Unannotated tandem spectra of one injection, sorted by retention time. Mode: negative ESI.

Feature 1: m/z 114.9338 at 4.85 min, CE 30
>10%:
114.934
<10%:
97.931 99.926

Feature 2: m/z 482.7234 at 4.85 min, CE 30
>10%:
152.996 255.232 297.118
<10%:
96.960 100.934 128.035 170.046 227.032 245.043 296.111

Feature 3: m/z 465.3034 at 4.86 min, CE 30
>10%:
465.303
<10%:
96.960

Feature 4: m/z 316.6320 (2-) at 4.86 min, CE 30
>10%:
116.928 316.632
<10%:
80.965 96.960 216.854 227.304 299.776 535.290 536.302 537.307

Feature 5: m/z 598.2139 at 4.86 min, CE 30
>10%:
116.928 496.272 580.202 598.213
<10%:
164.895 498.229 516.282 518.283 552.205 562.189

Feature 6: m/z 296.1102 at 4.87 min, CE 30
>10%:
96.960 296.110
<10%:
71.901 98.957 134.894

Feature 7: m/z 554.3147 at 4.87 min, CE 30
>10%:
554.313
<10%:
124.007

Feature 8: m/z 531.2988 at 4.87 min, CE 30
>10%:
531.297
<10%:
59.034 496.071

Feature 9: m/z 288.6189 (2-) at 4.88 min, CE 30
>10%:
288.618
<10%:
96.960 480.277 481.283

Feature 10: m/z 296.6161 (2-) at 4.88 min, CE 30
>10%:
296.616
<10%:
96.960 496.272 497.278

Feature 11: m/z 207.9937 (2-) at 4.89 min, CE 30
>10%:
79.957 121.029 168.015 168.517 200.986 207.994 256.074 336.030
<10%:
80.965 337.033

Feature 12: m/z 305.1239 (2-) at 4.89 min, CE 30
>10%:
305.124
<10%:
96.960 513.287

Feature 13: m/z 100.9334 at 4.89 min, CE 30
>10%:
100.933
<10%:
73.029

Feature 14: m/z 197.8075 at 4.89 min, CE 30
>10%:
160.842 162.839 197.808
<10%:
45.069

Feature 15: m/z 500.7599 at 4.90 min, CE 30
>10%:
296.111 297.118 483.310
<10%:
96.960 296.704 297.162 437.312 439.324 453.298 465.320

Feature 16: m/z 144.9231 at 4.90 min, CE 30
>10%:
100.933
<10%:
101.933 144.923

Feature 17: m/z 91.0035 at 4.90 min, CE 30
>10%:
44.998

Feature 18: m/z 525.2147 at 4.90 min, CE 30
>10%:
96.960 116.928 152.995 437.266 438.269
<10%:
78.959 80.965 153.999 171.006 481.257

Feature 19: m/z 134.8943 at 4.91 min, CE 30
>10%:
134.894
<10%:
134.866 134.922

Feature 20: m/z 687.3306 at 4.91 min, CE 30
>10%:
687.329
<10%:
511.277

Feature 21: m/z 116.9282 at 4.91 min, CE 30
>10%:
116.928
<10%:
73.029 99.925

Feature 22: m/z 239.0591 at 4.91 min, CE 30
>10%:
223.028
<10%:
91.022 224.029

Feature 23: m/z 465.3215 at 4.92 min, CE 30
>10%:
73.029 96.960 435.310 447.310

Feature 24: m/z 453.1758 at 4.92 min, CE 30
>10%:
407.279
<10%:
408.282

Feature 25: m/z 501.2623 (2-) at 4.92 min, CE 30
>10%:
296.616 297.118 297.616 465.320
<10%:
296.584 439.320 483.312

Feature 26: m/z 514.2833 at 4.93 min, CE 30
>10%:
514.283
<10%:
57.144

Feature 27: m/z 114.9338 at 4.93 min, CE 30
>10%:
114.934
<10%:
41.998 97.931 99.926

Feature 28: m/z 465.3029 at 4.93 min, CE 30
>10%:
73.029 96.960 435.311 447.310

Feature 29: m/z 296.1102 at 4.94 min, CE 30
>10%:
96.960 296.110
<10%:
79.957 147.962

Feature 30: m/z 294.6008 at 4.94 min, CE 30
>10%:
96.960
<10%:
79.957 80.965

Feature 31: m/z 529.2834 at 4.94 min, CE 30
>10%:
529.279
<10%:
61.988 80.965 96.960 98.956 113.024 116.928 297.119 351.298 392.654

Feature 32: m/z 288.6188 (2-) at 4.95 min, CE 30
>10%:
288.619
<10%:
96.960 480.278 481.281

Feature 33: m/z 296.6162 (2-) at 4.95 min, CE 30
>10%:
296.616
<10%:
96.960 496.273 497.276

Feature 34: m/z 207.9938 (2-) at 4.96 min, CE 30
>10%:
79.957 121.029 168.015 168.517 200.986 207.994 336.030
<10%:
199.006 256.073 337.034

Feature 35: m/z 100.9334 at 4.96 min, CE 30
>10%:
100.933
<10%:
73.029

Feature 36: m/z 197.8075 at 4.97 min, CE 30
>10%:
160.842 162.839 197.808
<10%:
44.915

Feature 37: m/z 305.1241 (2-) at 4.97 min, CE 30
>10%:
305.124
<10%:
96.960 249.151 513.289 514.286

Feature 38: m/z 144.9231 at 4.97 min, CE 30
>10%:
100.933
<10%:
101.933 116.929 144.923

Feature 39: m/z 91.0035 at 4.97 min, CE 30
>10%:
44.998

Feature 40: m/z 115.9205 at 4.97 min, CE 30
>10%:
115.920
<10%:
99.926

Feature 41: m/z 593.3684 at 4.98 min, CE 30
>10%:
514.283 593.368
<10%:
65.931 75.009 85.029 113.024 512.267 513.270 575.354

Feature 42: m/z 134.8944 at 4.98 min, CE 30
>10%:
134.894
<10%:
134.866 134.922

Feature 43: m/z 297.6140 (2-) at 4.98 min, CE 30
>10%:
297.616
<10%:
96.960 496.272 497.275 498.271

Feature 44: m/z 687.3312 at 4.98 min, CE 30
>10%:
687.330
<10%:
96.960 116.928 510.288 511.273 512.275

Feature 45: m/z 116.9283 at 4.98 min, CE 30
>10%:
116.928
<10%:
73.029 99.926

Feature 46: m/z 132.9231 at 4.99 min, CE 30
>10%:
100.933 115.920 132.923
<10%:
116.920

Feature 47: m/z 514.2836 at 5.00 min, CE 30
>10%:
514.283
<10%:
513.284 514.080 514.482

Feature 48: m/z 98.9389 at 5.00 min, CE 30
>10%:
98.939
<10%:
49.939 55.019

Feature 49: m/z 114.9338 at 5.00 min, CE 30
>10%:
114.934
<10%:
97.931 99.926

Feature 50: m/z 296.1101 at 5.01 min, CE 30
>10%:
96.960 296.110
<10%:
98.956 134.894 282.216

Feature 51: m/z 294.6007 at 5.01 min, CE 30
>10%:
96.960
<10%:
79.957 80.965 276.821

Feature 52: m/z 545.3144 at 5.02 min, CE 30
>10%:
545.314
<10%:
80.965 100.934 116.928 152.996

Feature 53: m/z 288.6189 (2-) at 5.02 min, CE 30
>10%:
288.619
<10%:
96.960 480.277 481.283

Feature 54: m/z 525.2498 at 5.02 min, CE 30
>10%:
78.959 96.960 152.995 437.266 438.270 525.248
<10%:
113.024 153.999 171.006 349.237

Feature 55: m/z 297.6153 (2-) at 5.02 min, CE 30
>10%:
297.616
<10%:
96.960 134.895 496.271 497.276 498.274

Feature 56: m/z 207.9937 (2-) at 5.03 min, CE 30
>10%:
79.957 168.015 168.517 200.986 207.994 336.030
<10%:
121.029 199.007 256.073 337.035

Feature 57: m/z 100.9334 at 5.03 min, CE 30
>10%:
100.933
<10%:
73.029

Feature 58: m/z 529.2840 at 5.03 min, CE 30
>10%:
529.280
<10%:
96.960

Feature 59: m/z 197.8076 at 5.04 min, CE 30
>10%:
160.842 162.839 197.808

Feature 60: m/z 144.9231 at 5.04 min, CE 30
>10%:
100.933
<10%:
101.934 116.928 144.923

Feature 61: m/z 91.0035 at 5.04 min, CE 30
>10%:
44.998

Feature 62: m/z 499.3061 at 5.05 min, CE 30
>10%:
499.304
<10%:
437.305

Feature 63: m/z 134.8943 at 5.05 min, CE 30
>10%:
134.894
<10%:
134.868 134.916 134.921

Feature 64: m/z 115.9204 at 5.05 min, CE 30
>10%:
115.920
<10%:
99.926

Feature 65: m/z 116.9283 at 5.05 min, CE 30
>10%:
116.928
<10%:
99.926

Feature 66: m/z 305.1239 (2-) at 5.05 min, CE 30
>10%:
305.124
<10%:
96.960 227.309 513.289 514.292 572.056

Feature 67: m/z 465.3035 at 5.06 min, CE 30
>10%:
465.303
<10%:
96.960

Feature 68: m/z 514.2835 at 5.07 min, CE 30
>10%:
514.283
<10%:
57.144

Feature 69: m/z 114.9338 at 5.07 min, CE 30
>10%:
114.934
<10%:
97.931 99.926

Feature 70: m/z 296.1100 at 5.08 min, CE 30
>10%:
96.960 296.110
<10%:
79.957 134.895 222.078 287.982

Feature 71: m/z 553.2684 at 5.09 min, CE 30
>10%:
116.928
<10%:
99.926 100.933 117.928 140.940 152.995 535.255

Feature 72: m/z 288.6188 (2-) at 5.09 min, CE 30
>10%:
288.619
<10%:
96.960 480.277 481.281

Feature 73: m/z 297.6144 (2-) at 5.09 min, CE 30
>10%:
297.616
<10%:
96.960 496.273 497.275 498.276

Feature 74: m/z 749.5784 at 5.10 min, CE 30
>10%:
393.311 435.333
<10%:
116.928 131.082 168.043 173.104 313.239 418.306 436.336 689.555

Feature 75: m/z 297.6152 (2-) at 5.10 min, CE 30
>10%:
297.616
<10%:
96.960 496.270 497.276 498.272

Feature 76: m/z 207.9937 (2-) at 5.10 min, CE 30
>10%:
79.957 121.029 168.015 168.517 200.986 207.994 336.030
<10%:
199.006 256.074 337.033

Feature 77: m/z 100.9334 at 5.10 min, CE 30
>10%:
100.933
<10%:
73.029

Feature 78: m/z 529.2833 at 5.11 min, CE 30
>10%:
529.282
<10%:
96.960

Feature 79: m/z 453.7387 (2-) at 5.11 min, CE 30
>10%:
116.928 296.616 297.118 385.222 407.279 408.162 408.284
<10%:
386.226 407.132 410.175

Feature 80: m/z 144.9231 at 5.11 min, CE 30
>10%:
100.933
<10%:
101.934 116.928 144.923

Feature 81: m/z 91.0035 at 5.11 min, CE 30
>10%:
44.998

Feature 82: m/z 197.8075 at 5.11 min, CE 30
>10%:
160.842 162.839 197.808

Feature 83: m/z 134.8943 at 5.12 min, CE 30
>10%:
134.894
<10%:
134.866 134.922

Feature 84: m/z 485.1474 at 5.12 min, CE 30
>10%:
100.933 116.928 126.949 154.944 170.939 184.954 198.934 485.146
<10%:
256.939 423.147

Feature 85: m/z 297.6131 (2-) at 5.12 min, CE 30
>10%:
297.616
<10%:
96.960 496.272 497.275 498.276

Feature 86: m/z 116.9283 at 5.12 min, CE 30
>10%:
116.928
<10%:
99.926

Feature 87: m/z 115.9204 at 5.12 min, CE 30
>10%:
115.920
<10%:
99.926

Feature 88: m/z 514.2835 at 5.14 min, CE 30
>10%:
514.283
<10%:
513.284 514.080 514.483

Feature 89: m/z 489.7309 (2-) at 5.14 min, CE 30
>10%:
296.616 297.118
<10%:
116.929 146.938 283.110 295.609 296.111 296.571 297.615 445.333

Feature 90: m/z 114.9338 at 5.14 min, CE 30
>10%:
114.934
<10%:
97.931 99.926

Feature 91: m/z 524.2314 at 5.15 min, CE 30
>10%:
78.959 152.995 437.266 524.230
<10%:
116.929 171.006 179.025 275.119 494.183 509.207

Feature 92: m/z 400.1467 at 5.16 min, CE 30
>10%:
103.912 118.899 119.907 135.902 364.170 400.146
<10%:
99.925 124.007 320.180 321.207

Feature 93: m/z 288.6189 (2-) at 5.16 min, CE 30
>10%:
288.619
<10%:
96.960 480.278 481.282

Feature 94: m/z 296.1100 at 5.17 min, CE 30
>10%:
96.960 296.110
<10%:
50.010 79.957 125.075 134.894 224.125 258.243

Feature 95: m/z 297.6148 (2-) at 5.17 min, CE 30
>10%:
297.616
<10%:
96.960 134.894 496.272 497.276 498.272

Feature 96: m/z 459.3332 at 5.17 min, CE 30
>10%:
131.082 164.071 173.104 417.311 459.338
<10%:
147.045 156.078 259.242 312.252 442.306

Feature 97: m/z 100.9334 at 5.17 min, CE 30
>10%:
100.933
<10%:
99.926 101.025

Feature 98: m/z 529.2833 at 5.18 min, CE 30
>10%:
529.282
<10%:
96.960 116.928 297.118

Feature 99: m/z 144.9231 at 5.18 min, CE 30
>10%:
100.933
<10%:
101.933 144.923

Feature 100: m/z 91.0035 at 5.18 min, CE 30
>10%:
44.998

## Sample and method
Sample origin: Mus musculus
MS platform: Thermo Orbitrap Exploris 120
Sample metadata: treatment: sodium fluoride (gavage); strain: C57BL/6J; dose: 12 mg/kg; time: 8 weeks; material: ileal contents; extract: 80% methanol-water
Project: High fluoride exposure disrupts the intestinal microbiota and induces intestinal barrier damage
